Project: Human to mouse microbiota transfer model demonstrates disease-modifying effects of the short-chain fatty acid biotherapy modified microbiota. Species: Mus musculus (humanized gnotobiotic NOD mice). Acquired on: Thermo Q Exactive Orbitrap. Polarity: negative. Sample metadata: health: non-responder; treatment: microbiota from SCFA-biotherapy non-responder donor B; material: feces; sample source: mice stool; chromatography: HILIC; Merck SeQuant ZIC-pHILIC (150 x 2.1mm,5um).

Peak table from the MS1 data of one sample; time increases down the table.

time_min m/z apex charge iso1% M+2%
9.88 200.0563 1.9e6 - - -
9.88 353.0332 1.9e6 - - -
9.88 240.0877 1.5e6 - - -
9.88 259.1183 1.0e6 - - -
9.88 204.0646 5.3e5 - - -
9.88 198.0406 4.7e5 - - -
9.88 268.0943 4.4e5 - - -
9.88 398.0741 3.9e5 - - -
9.88 130.0508 3.4e5 - - -
9.88 406.1306 2.5e5 - - -
9.90 306.0575 7.6e5 - - -
9.90 216.0337 7.0e5 - - -
9.90 135.0662 6.5e5 - - -
9.90 214.0448 5.4e5 - - -
9.90 112.0232 4.3e5 - - -
9.90 408.1397 3.4e5 - - -
9.90 85.0291 2.6e5 - - -
9.90 156.0776 2.5e5 - - -
9.91 174.0987 2.4e6 - - -
9.91 327.0717 1.2e6 - - -
9.91 103.0399 4.8e5 - - -
9.91 112.0402 2.5e5 - - -
9.93 446.1412 2.2e6 1 27 14
9.93 147.0449 1.2e6 - - -
9.93 167.0348 9.5e5 - - -
9.93 184.0726 8.4e5 - - -
9.93 173.0816 7.0e5 - - -
9.93 284.1132 5.4e5 - - -
9.93 294.0978 4.1e5 - - -
9.93 284.0536 3.8e5 - - -
9.93 298.0924 3.5e5 - - -
9.93 421.1615 3.5e5 - - -
9.94 364.9967 4.5e5 - - -
9.94 237.0877 3.5e5 - - -
9.94 399.1435 3.3e5 - - -
9.94 381.1662 3.1e5 - - -
9.94 361.1365 2.4e5 - - -
9.94 149.0454 2.4e5 - - -
9.96 165.0226 1.4e6 - - -
9.96 836.3733 3.8e5 - - -
9.96 146.0457 3.7e5 - - -
9.96 227.0228 3.4e5 - - -
9.97 423.1619 4.7e5 - - -
9.97 248.0576 3.8e5 - - -
9.97 143.0712 3.5e5 - - -
9.97 424.2082 3.1e5 - - -
9.97 391.1230 3.0e5 - - -
9.97 569.1120 2.8e5 - - -
9.99 245.1395 1.2e6 - - -
9.99 241.0718 7.4e5 - - -
9.99 204.9809 3.7e5 - - -
9.99 577.1177 2.9e5 - - -
9.99 228.0509 2.4e5 - - -
10.00 310.0954 1.5e6 - - -
10.00 432.1220 9.5e5 - - -
10.00 158.0457 7.1e5 - - -
10.00 659.3311 5.3e5 - - -
10.00 835.8719 4.5e5 1 61 -
10.00 215.1035 4.4e5 - - -
10.00 412.0544 3.8e5 - - -
10.00 358.1731 3.7e5 - - -
10.00 215.0663 2.6e5 - - -
10.00 334.0595 2.4e5 - - -
10.02 275.1014 1.6e6 - - -
10.02 323.0772 1.1e6 - - -
10.02 483.2351 5.7e5 1 43 -
10.02 284.0776 5.7e5 - - -
10.02 202.0411 5.6e5 - - -
10.02 461.1240 3.9e5 - - -
10.02 122.0658 3.9e5 - - -
10.02 456.2000 3.6e5 - - -
10.02 263.0226 2.7e5 - - -
10.02 223.1085 2.4e5 - - -
10.02 372.1294 2.4e5 - - -
10.03 198.0771 1.2e6 - - -
10.03 331.1022 8.6e5 - - -
10.03 207.0130 5.2e5 - - -
10.03 292.1041 5.1e5 - - -
10.03 453.1008 3.7e5 - - -
10.03 288.0560 3.6e5 - - -
10.03 270.0612 3.2e5 - - -
10.03 346.1618 2.8e5 - - -
10.03 306.0927 2.7e5 - - -
10.05 174.0405 6.7e5 - - -
10.05 265.1190 6.3e5 - - -
10.05 245.0774 3.3e5 - - -
10.05 346.1143 2.6e5 - - -
10.07 202.1035 1.4e6 - - -
10.07 410.0759 1.2e6 - - -
10.07 202.0354 7.9e5 - - -
10.07 399.1871 5.7e5 - - -
10.07 149.0718 5.3e5 - - -
10.07 401.1561 4.5e5 - - -
10.07 379.1506 4.5e5 - - -
10.07 365.1511 3.6e5 - - -
10.07 171.0299 3.2e5 - - -
10.07 205.0639 2.9e5 - - -
10.07 356.0983 2.5e5 - - -
10.08 253.2170 2.4e5 - - -
10.10 228.9785 2.2e6 - - -
